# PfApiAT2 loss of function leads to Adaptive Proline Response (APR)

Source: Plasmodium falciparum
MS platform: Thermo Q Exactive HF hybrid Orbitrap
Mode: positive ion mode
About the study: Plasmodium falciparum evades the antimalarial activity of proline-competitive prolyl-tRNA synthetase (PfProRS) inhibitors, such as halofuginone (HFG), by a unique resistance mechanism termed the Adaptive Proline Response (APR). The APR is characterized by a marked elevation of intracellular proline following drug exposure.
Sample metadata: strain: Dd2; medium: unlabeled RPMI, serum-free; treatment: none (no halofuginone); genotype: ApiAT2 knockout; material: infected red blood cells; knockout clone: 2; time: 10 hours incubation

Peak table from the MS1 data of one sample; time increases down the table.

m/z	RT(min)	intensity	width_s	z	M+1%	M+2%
108.081	5.58	7.2e5	2	-	-	-
326.377	5.58	3.2e5	5	-	-	-
74.096	5.58	1.1e6	3	-	-	-
136.061	5.58	1.0e6	2	-	-	-
364.287	5.58	3.2e5	4	1	22	-
601.519	5.58	2.4e5	3	1	42	-
244.079	5.59	2.9e5	7	-	-	-
549.416	5.59	2.3e5	4	2	59	-
79.948	5.59	4.3e5	1	-	-	-
732.552	5.60	1.1e6	3	1	48	12
730.536	5.60	8.1e5	3	1	41	-
79.612	5.60	6.4e5	2	-	-	-
205.068	5.60	8.7e5	10	1	8	-
182.985	5.60	7.5e5	5	-	-	-
137.045	5.60	4.3e5	1	-	-	-
172.956	5.60	3.5e5	1	-	-	-
131.930	5.60	2.5e5	1	-	-	-
136.061	5.61	1.9e6	1	-	-	-
79.836	5.61	1.4e6	2	-	-	-
79.835	5.61	4.6e5	3	-	-	-
728.521	5.61	4.3e5	4	1	44	-
183.086	5.61	1.3e6	1	-	-	-
577.518	5.61	1.0e6	3	1	40	10
129.055	5.61	9.4e5	1	-	-	-
165.076	5.61	5.9e5	1	-	-	-
204.086	5.61	5.1e5	9	-	-	-
147.065	5.61	5.0e5	1	-	-	-
79.612	5.61	9.4e5	2	-	-	-
79.948	5.61	5.6e5	2	-	-	-
575.503	5.61	5.4e5	3	1	43	-
79.724	5.61	3.6e5	3	-	-	-
136.061	5.62	2.0e6	3	1	6	-
242.284	5.63	8.0e5	6	1	18	-
79.388	5.63	3.5e5	3	-	-	-
360.362	5.63	8.0e5	5	1	36	-
703.508	5.63	2.7e5	4	-	-	-
704.521	5.64	1.7e6	3	1	47	11
334.294	5.65	1.1e6	5	-	-	-
334.283	5.65	4.5e5	4	1	25	-
214.081	5.65	3.7e5	13	-	-	-
